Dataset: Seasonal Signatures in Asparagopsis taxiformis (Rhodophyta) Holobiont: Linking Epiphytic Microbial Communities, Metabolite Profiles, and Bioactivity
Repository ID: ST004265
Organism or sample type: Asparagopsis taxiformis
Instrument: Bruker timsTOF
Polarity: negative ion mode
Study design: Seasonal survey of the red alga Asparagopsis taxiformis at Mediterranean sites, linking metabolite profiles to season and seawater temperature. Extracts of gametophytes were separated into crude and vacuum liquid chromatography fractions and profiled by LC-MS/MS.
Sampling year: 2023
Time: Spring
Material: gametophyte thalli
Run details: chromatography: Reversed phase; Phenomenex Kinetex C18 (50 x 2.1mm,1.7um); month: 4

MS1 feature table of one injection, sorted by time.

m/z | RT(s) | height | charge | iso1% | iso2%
141.017 | 26 | 6.3e5 | - | - | -
177.870 | 26 | 3.0e4 | - | - | -
274.823 | 26 | 2.4e4 | - | - | -
276.820 | 26 | 2.2e4 | - | - | -
127.001 | 26 | 1.7e4 | - | - | -
490.547 | 28 | 2.1e5 | - | - | -
492.545 | 28 | 2.1e5 | - | - | -
388.639 | 28 | 1.7e5 | - | - | -
160.922 | 28 | 1.6e5 | 1 | 2 | 92
386.641 | 28 | 1.2e5 | - | - | -
390.637 | 28 | 1.1e5 | - | - | -
488.549 | 28 | 1.0e5 | - | - | -
494.543 | 28 | 9.8e4 | - | - | -
282.735 | 28 | 6.3e4 | - | - | -
594.454 | 28 | 5.1e4 | - | - | -
160.843 | 28 | 4.4e4 | - | - | -
592.455 | 28 | 3.8e4 | - | - | -
596.452 | 28 | 3.7e4 | - | - | -
902.175 | 28 | 3.4e4 | - | - | -
800.268 | 28 | 3.2e4 | - | - | -
470.641 | 28 | 3.2e4 | - | - | -
904.174 | 28 | 3.2e4 | - | - | -
696.362 | 28 | 2.9e4 | - | - | -
384.643 | 28 | 2.9e4 | - | - | -
279.778 | 28 | 2.8e4 | - | - | -
698.359 | 28 | 2.7e4 | - | - | -
281.776 | 28 | 2.7e4 | - | - | -
392.635 | 28 | 2.6e4 | - | - | -
802.265 | 28 | 2.5e4 | - | - | -
468.643 | 28 | 2.4e4 | - | - | -
162.841 | 28 | 2.3e4 | - | - | -
158.845 | 28 | 2.2e4 | - | - | -
242.925 | 28 | 2.2e4 | - | - | -
324.928 | 28 | 2.2e4 | - | - | -
326.926 | 28 | 2.1e4 | - | - | -
450.737 | 28 | 2.1e4 | - | - | -
346.831 | 28 | 2.1e4 | - | - | -
486.551 | 28 | 2.1e4 | - | - | -
448.739 | 28 | 2.1e4 | - | - | -
428.834 | 28 | 2.1e4 | - | - | -
496.541 | 28 | 1.9e4 | - | - | -
694.363 | 28 | 1.6e4 | - | - | -
175.872 | 28 | 1.5e4 | - | - | -
199.993 | 28 | 1.5e4 | - | - | -
179.867 | 28 | 1.4e4 | - | - | -
201.991 | 28 | 1.4e4 | - | - | -
430.832 | 28 | 1.2e4 | - | - | -
283.774 | 28 | 9.7e3 | - | - | -
446.597 | 28 | 9.7e3 | - | - | -
348.829 | 28 | 9.4e3 | - | - | -
510.838 | 28 | 8.7e3 | - | - | -
446.741 | 28 | 7.2e3 | - | - | -
448.596 | 28 | 7.2e3 | - | - | -
469.030 | 28 | 6.7e3 | - | - | -
370.732 | 28 | 6.1e3 | - | - | -
182.825 | 30 | 1.4e6 | - | - | -
180.827 | 30 | 7.1e5 | - | - | -
184.823 | 30 | 6.9e5 | - | - | -
163.896 | 30 | 1.6e5 | 1 | 4 | 91
318.741 | 30 | 1.4e5 | - | - | -
320.739 | 30 | 1.3e5 | - | - | -
322.737 | 30 | 4.9e4 | - | - | -
316.743 | 30 | 4.8e4 | - | - | -
110.976 | 30 | 2.4e4 | - | - | -
628.462 | 30 | 2.2e4 | - | - | -
267.803 | 30 | 2.1e4 | - | - | -
472.640 | 30 | 2.0e4 | - | - | -
524.556 | 30 | 1.7e4 | - | - | -
626.463 | 30 | 1.7e4 | - | - | -
526.553 | 30 | 1.6e4 | - | - | -
630.459 | 30 | 1.6e4 | - | - | -
298.805 | 30 | 1.6e4 | - | - | -
276.749 | 30 | 1.5e4 | - | - | -
406.931 | 30 | 1.4e4 | - | - | -
408.929 | 30 | 1.4e4 | - | - | -
301.811 | 30 | 1.3e4 | - | - | -
172.883 | 30 | 1.2e4 | - | - | -
138.875 | 30 | 1.1e4 | - | - | -
206.910 | 30 | 9.6e3 | - | - | -
134.925 | 30 | 9.5e3 | - | - | -
202.898 | 30 | 9.3e3 | - | - | -
204.912 | 30 | 9.0e3 | - | - | -
132.927 | 30 | 8.8e3 | - | - | -
426.836 | 30 | 8.5e3 | - | - | -
136.877 | 30 | 8.3e3 | - | - | -
143.991 | 30 | 8.2e3 | - | - | -
324.986 | 30 | 7.9e3 | - | - | -
296.807 | 30 | 7.1e3 | - | - | -
300.803 | 30 | 7.1e3 | - | - | -
148.904 | 30 | 5.1e3 | - | - | -
146.906 | 30 | 5.0e3 | - | - | -
172.843 | 32 | 5.2e6 | 1 | 1 | 48
170.845 | 32 | 2.7e6 | 1 | 1 | -
218.831 | 32 | 1.2e6 | 1 | 1 | 58
216.833 | 32 | 9.7e5 | 1 | 2 | -
214.835 | 32 | 4.8e5 | 1 | 2 | -
128.893 | 32 | 1.6e5 | - | - | -
262.821 | 32 | 1.5e5 | - | - | -
264.819 | 32 | 1.5e5 | - | - | -
126.896 | 32 | 1.3e5 | - | - | -
192.897 | 32 | 4.1e4 | - | - | -
266.818 | 32 | 4.1e4 | - | - | -
190.899 | 32 | 3.9e4 | - | - | -
130.891 | 32 | 3.8e4 | - | - | -
112.986 | 32 | 2.6e4 | - | - | -
120.910 | 32 | 2.4e4 | - | - | -
118.912 | 32 | 2.3e4 | - | - | -
422.647 | 32 | 2.1e4 | - | - | -
298.836 | 32 | 1.7e4 | - | - | -
146.949 | 32 | 1.5e4 | - | - | -
274.751 | 32 | 1.5e4 | - | - | -
420.649 | 32 | 1.4e4 | - | - | -
211.028 | 32 | 1.4e4 | - | - | -
424.645 | 32 | 1.3e4 | - | - | -
252.800 | 32 | 1.2e4 | - | - | -
428.631 | 32 | 9.6e3 | - | - | -
348.736 | 32 | 9.4e3 | - | - | -
346.738 | 32 | 9.2e3 | - | - | -
426.635 | 32 | 9.0e3 | - | - | -
222.818 | 32 | 8.8e3 | - | - | -
254.798 | 32 | 7.9e3 | - | - | -
256.825 | 32 | 7.4e3 | - | - | -
121.030 | 32 | 7.1e3 | - | - | -
430.630 | 32 | 6.8e3 | - | - | -
174.881 | 32 | 6.6e3 | - | - | -
155.046 | 32 | 5.7e3 | - | - | -
162.903 | 32 | 5.3e3 | - | - | -
118.954 | 32 | 5.0e3 | - | - | -
208.908 | 32 | 4.8e3 | - | - | -
103.004 | 32 | 4.8e3 | - | - | -
344.742 | 32 | 4.6e3 | - | - | -
302.788 | 32 | 4.6e3 | - | - | -
254.827 | 32 | 4.4e3 | - | - | -
286.740 | 33 | 2.6e6 | - | - | -
284.742 | 33 | 1.3e6 | - | - | -
288.738 | 33 | 1.2e6 | - | - | -
264.837 | 33 | 1.3e5 | - | - | -
266.835 | 33 | 1.2e5 | - | - | -
244.932 | 33 | 8.6e4 | - | - | -
334.726 | 33 | 4.9e4 | - | - | -
332.728 | 33 | 4.8e4 | - | - | -
242.790 | 33 | 1.1e4 | - | - | -
240.792 | 33 | 9.2e3 | - | - | -
140.919 | 33 | 5.4e3 | - | - | -
392.696 | 33 | 5.2e3 | - | - | -
142.917 | 33 | 5.2e3 | - | - | -
243.062 | 33 | 5.2e3 | - | - | -
390.697 | 33 | 4.8e3 | - | - | -
224.816 | 33 | 4.2e3 | - | - | -
312.823 | 35 | 4.0e4 | - | - | -
236.908 | 35 | 2.2e4 | - | - | -
238.906 | 35 | 2.2e4 | - | - | -
299.007 | 35 | 1.6e4 | - | - | -
258.811 | 35 | 1.1e4 | - | - | -
181.010 | 35 | 4.8e3 | - | - | -
283.029 | 35 | 4.6e3 | - | - | -
216.801 | 35 | 4.2e3 | - | - | -
201.026 | 37 | 4.6e4 | 1 | 17 | 15
256.996 | 37 | 7.0e3 | - | - | -
194.898 | 37 | 6.8e3 | - | - | -
196.896 | 37 | 6.0e3 | - | - | -
159.015 | 37 | 5.3e3 | - | - | -
217.003 | 39 | 2.5e5 | 1 | 7 | 2
174.993 | 39 | 5.1e4 | 1 | 5 | -
200.838 | 39 | 1.5e4 | - | - | -
374.992 | 39 | 1.3e4 | - | - | -
202.988 | 39 | 1.2e4 | - | - | -
132.982 | 39 | 9.0e3 | - | - | -
198.840 | 39 | 7.6e3 | - | - | -
332.982 | 39 | 6.3e3 | - | - | -
220.996 | 39 | 5.8e3 | - | - | -
359.015 | 39 | 4.6e3 | - | - | -
178.844 | 40 | 1.1e4 | - | - | -
180.842 | 40 | 9.2e3 | - | - | -
173.013 | 40 | 8.8e3 | - | - | -
380.714 | 42 | 2.8e5 | - | - | -
228.813 | 42 | 1.2e4 | - | - | -
230.811 | 42 | 1.2e4 | - | - | -
202.836 | 42 | 6.3e3 | - | - | -
346.927 | 43 | 4.4e3 | - | - | -
170.944 | 45 | 8.8e3 | - | - | -
168.946 | 47 | 1.2e4 | - | - | -
214.894 | 49 | 1.7e4 | - | - | -
126.905 | 50 | 5.6e5 | - | - | -
212.896 | 50 | 1.1e4 | - | - | -
276.799 | 54 | 1.0e5 | - | - | -
440.645 | 55 | 2.1e4 | - | - | -
256.846 | 55 | 6.4e3 | - | - | -
438.650 | 56 | 5.4e4 | - | - | -
260.842 | 56 | 6.9e3 | - | - | -
258.844 | 57 | 1.4e4 | - | - | -
436.649 | 57 | 4.9e3 | - | - | -
188.906 | 60 | 1.4e4 | - | - | -
337.740 | 64 | 7.0e3 | - | - | -
444.643 | 121 | 6.4e3 | - | - | -
226.830 | 145 | 1.6e4 | - | - | -
312.823 | 145 | 1.5e4 | - | - | -
380.714 | 148 | 1.6e5 | - | - | -
141.017 | 216 | 4.9e3 | - | - | -
222.915 | 227 | 6.1e3 | - | - | -
328.880 | 254 | 4.2e3 | - | - | -
228.932 | 255 | 5.8e3 | - | - | -
206.950 | 260 | 4.7e3 | - | - | -
188.939 | 265 | 9.9e3 | - | - | -
242.176 | 287 | 8.2e3 | - | - | -
136.040 | 290 | 4.7e3 | - | - | -
452.629 | 296 | 1.2e4 | - | - | -
450.631 | 296 | 8.7e3 | - | - | -
454.628 | 296 | 8.6e3 | - | - | -
146.949 | 299 | 8.6e4 | 1 | 4 | 33
430.828 | 299 | 1.4e4 | 1 | 10 | -
458.673 | 302 | 7.5e4 | 1 | 8 | 62
456.675 | 302 | 5.0e4 | 1 | 7 | -
190.899 | 302 | 4.3e4 | 1 | 5 | 95
462.669 | 302 | 1.3e4 | - | - | -
454.677 | 302 | 1.1e4 | - | - | -
210.077 | 302 | 5.4e3 | - | - | -
181.135 | 304 | 1.8e5 | 1 | 10 | -
402.833 | 304 | 4.3e3 | - | - | -
182.082 | 306 | 7.8e3 | - | - | -
504.661 | 308 | 5.9e4 | 1 | 7 | 99
238.885 | 308 | 5.6e4 | 1 | 6 | -
502.663 | 308 | 1.9e4 | - | - | -
508.657 | 308 | 1.8e4 | - | - | -
393.167 | 308 | 8.4e3 | 1 | 25 | -
286.740 | 308 | 4.4e3 | - | - | -
363.156 | 309 | 1.5e4 | 1 | 17 | -
345.146 | 309 | 7.6e3 | 1 | 25 | -
250.754 | 311 | 5.3e4 | - | - | -
158.949 | 311 | 1.9e4 | - | - | -
202.899 | 311 | 6.1e3 | - | - | -
160.946 | 311 | 5.9e3 | - | - | -
414.723 | 312 | 2.8e5 | 1 | 7 | 48
412.725 | 312 | 2.4e5 | 1 | 7 | -
410.728 | 312 | 7.1e4 | 1 | 7 | -
252.752 | 312 | 4.8e4 | - | - | -
418.719 | 312 | 2.2e4 | - | - | -
248.756 | 312 | 1.9e4 | - | - | -
254.750 | 312 | 1.5e4 | - | - | -
254.889 | 312 | 6.8e3 | - | - | -
252.891 | 312 | 6.0e3 | - | - | -
204.897 | 312 | 5.5e3 | - | - | -
458.673 | 318 | 4.1e4 | 1 | 8 | 68
456.675 | 318 | 2.9e4 | 1 | 7 | -
462.669 | 318 | 8.0e3 | - | - | -
454.677 | 318 | 7.0e3 | - | - | -
331.130 | 318 | 6.1e3 | 1 | 26 | -
127.004 | 318 | 5.9e3 | - | - | -
239.078 | 322 | 2.2e4 | - | - | -
448.644 | 322 | 1.9e4 | - | - | -
450.642 | 322 | 1.5e4 | - | - | -
446.646 | 322 | 1.1e4 | - | - | -
452.640 | 322 | 5.8e3 | - | - | -
418.200 | 326 | 6.0e4 | 1 | 24 | 3
440.181 | 326 | 4.6e3 | - | - | -
157.123 | 327 | 1.7e4 | 1 | 10 | -
209.085 | 327 | 5.3e3 | - | - | -
293.176 | 329 | 1.1e5 | 1 | 21 | 2
236.106 | 329 | 3.7e4 | 1 | 17 | -
221.155 | 329 | 2.1e4 | 1 | 14 | -
345.146 | 329 | 2.0e4 | 1 | 22 | -
315.158 | 329 | 4.4e3 | - | - | -
309.171 | 333 | 6.2e3 | - | - | -
277.181 | 334 | 1.9e4 | 1 | 21 | -
500.684 | 335 | 1.7e4 | - | - | -
498.686 | 335 | 1.3e4 | - | - | -
502.682 | 335 | 1.2e4 | - | - | -
221.085 | 335 | 1.0e4 | - | - | -
654.508 | 336 | 4.2e3 | - | - | -
164.072 | 338 | 5.4e3 | - | - | -
223.101 | 339 | 8.3e3 | - | - | -
210.077 | 339 | 4.3e3 | - | - | -
391.151 | 340 | 7.0e3 | 1 | 23 | -
224.093 | 340 | 6.4e3 | - | - | -
411.039 | 340 | 5.2e3 | - | - | -
409.040 | 340 | 5.1e3 | - | - | -
195.139 | 342 | 7.1e3 | - | - | -
239.129 | 342 | 5.0e3 | - | - | -
375.102 | 342 | 4.6e3 | - | - | -
446.831 | 346 | 8.7e3 | - | - | -
448.829 | 346 | 5.7e3 | - | - | -
540.580 | 347 | 1.8e4 | - | - | -
538.582 | 347 | 1.2e4 | - | - | -
542.578 | 347 | 1.1e4 | - | - | -
474.826 | 347 | 9.7e3 | - | - | -
476.824 | 347 | 6.5e3 | - | - | -
472.828 | 347 | 5.3e3 | - | - | -
698.498 | 351 | 5.5e3 | - | - | -
562.702 | 351 | 4.6e3 | 1 | 30 | 89
696.500 | 351 | 4.3e3 | - | - | -
576.596 | 355 | 6.2e3 | - | - | -
582.591 | 355 | 6.1e3 | - | - | -
578.595 | 356 | 1.3e4 | - | - | -
580.593 | 356 | 1.3e4 | - | - | -
195.139 | 361 | 6.7e3 | - | - | -
171.139 | 362 | 8.6e3 | - | - | -
405.167 | 362 | 6.3e3 | - | - | -
373.141 | 362 | 6.0e3 | - | - | -
576.539 | 365 | 8.5e3 | - | - | -
368.718 | 365 | 6.5e3 | - | - | -
366.720 | 365 | 5.9e3 | - | - | -
528.553 | 365 | 5.4e3 | - | - | -
526.555 | 365 | 4.6e3 | - | - | -
618.666 | 366 | 4.0e4 | 1 | 13 | 78
103.004 | 366 | 3.0e4 | - | - | -
616.668 | 366 | 2.4e4 | 1 | 14 | -
622.662 | 366 | 1.3e4 | - | - | -
574.541 | 366 | 1.0e4 | - | - | -
458.831 | 366 | 7.6e3 | - | - | -
364.889 | 366 | 7.2e3 | - | - | -
614.670 | 366 | 6.3e3 | - | - | -
462.660 | 366 | 6.2e3 | - | - | -
362.892 | 366 | 6.0e3 | - | - | -
572.543 | 366 | 6.0e3 | - | - | -
464.658 | 366 | 5.2e3 | - | - | -
460.829 | 366 | 5.2e3 | - | - | -
664.614 | 367 | 5.7e3 | - | - | -
277.181 | 369 | 2.5e5 | 1 | 17 | 2
662.615 | 369 | 5.7e3 | - | - | -
211.170 | 369 | 4.3e3 | - | - | -
572.502 | 374 | 1.6e5 | 1 | 6 | 71
570.504 | 374 | 1.3e5 | 1 | 6 | -
318.744 | 374 | 6.8e4 | - | - | -
320.741 | 374 | 6.6e4 | - | - | -
568.507 | 374 | 5.0e4 | - | - | -
576.498 | 374 | 4.6e4 | - | - | -
316.746 | 374 | 2.5e4 | - | - | -
322.739 | 374 | 2.2e4 | - | - | -
252.752 | 374 | 1.3e4 | - | - | -
250.754 | 374 | 1.2e4 | - | - | -
566.508 | 374 | 8.0e3 | - | - | -
578.497 | 374 | 7.8e3 | - | - | -
206.155 | 374 | 5.5e3 | - | - | -
248.756 | 374 | 4.2e3 | - | - | -
221.155 | 376 | 1.3e4 | - | - | -
399.120 | 376 | 4.9e3 | - | - | -
235.122 | 378 | 1.7e4 | - | - | -
292.192 | 378 | 5.5e3 | - | - | -
616.251 | 378 | 4.7e3 | 1 | 35 | -
712.514 | 379 | 2.2e4 | - | - | -
698.574 | 379 | 2.0e4 | - | - | -
710.516 | 379 | 1.7e4 | - | - | -
696.576 | 379 | 1.6e4 | 1 | 13 | -
714.511 | 379 | 1.5e4 | 1 | 13 | 45
700.572 | 379 | 1.0e4 | - | - | -
430.800 | 379 | 9.6e3 | - | - | -
378.764 | 379 | 9.2e3 | - | - | -
380.763 | 379 | 9.2e3 | - | - | -
456.640 | 379 | 8.6e3 | - | - | -
694.579 | 379 | 8.4e3 | - | - | -
708.517 | 379 | 7.1e3 | - | - | -
432.798 | 379 | 6.6e3 | - | - | -
522.550 | 379 | 6.4e3 | - | - | -
458.638 | 379 | 5.8e3 | - | - | -
428.801 | 379 | 4.8e3 | - | - | -
524.549 | 381 | 7.9e3 | - | - | -
454.642 | 381 | 5.2e3 | - | - | -
223.028 | 382 | 1.2e4 | - | - | -
239.060 | 382 | 4.7e3 | - | - | -
259.192 | 382 | 4.2e3 | - | - | -
232.044 | 383 | 8.5e3 | - | - | -
742.524 | 384 | 1.3e4 | - | - | -
744.522 | 384 | 1.0e4 | - | - | -
740.526 | 384 | 9.4e3 | - | - | -
738.528 | 384 | 4.2e3 | - | - | -
656.524 | 388 | 6.7e3 | - | - | -
654.525 | 388 | 5.2e3 | - | - | -
658.522 | 388 | 4.6e3 | - | - | -
297.153 | 389 | 1.6e4 | 1 | 17 | -
429.131 | 391 | 4.7e3 | - | - | -
276.799 | 393 | 5.2e3 | - | - | -
328.922 | 397 | 4.1e3 | - | - | -
527.254 | 398 | 6.2e3 | - | - | -
445.187 | 399 | 5.9e4 | 1 | 26 | 5
311.169 | 399 | 3.5e4 | 1 | 20 | 5
145.051 | 399 | 5.2e3 | - | - | -
425.158 | 399 | 4.4e3 | - | - | -
265.148 | 400 | 7.3e4 | 1 | 12 | 4
334.815 | 400 | 4.3e3 | - | - | -
716.463 | 403 | 9.3e3 | - | - | -
718.462 | 403 | 8.5e3 | - | - | -
714.466 | 403 | 7.4e3 | - | - | -
760.413 | 404 | 1.6e4 | - | - | -
762.411 | 404 | 1.5e4 | - | - | -
758.415 | 404 | 9.9e3 | - | - | -
764.409 | 404 | 8.4e3 | - | - | -
291.200 | 405 | 6.5e3 | - | - | -
483.260 | 407 | 4.4e3 | - | - | -
211.134 | 409 | 7.0e3 | - | - | -
594.963 | 412 | 5.2e3 | - | - | -
325.185 | 413 | 1.3e5 | 1 | 20 | 6
559.068 | 413 | 6.9e3 | - | - | -
557.071 | 413 | 5.2e3 | - | - | -
365.176 | 414 | 7.2e3 | 1 | 23 | -
748.490 | 414 | 5.5e3 | - | - | -
750.488 | 414 | 5.0e3 | - | - | -
746.492 | 414 | 4.8e3 | - | - | -
309.174 | 418 | 3.0e4 | 1 | 17 | -
481.257 | 419 | 4.2e3 | - | - | -
485.275 | 420 | 4.9e3 | - | - | -
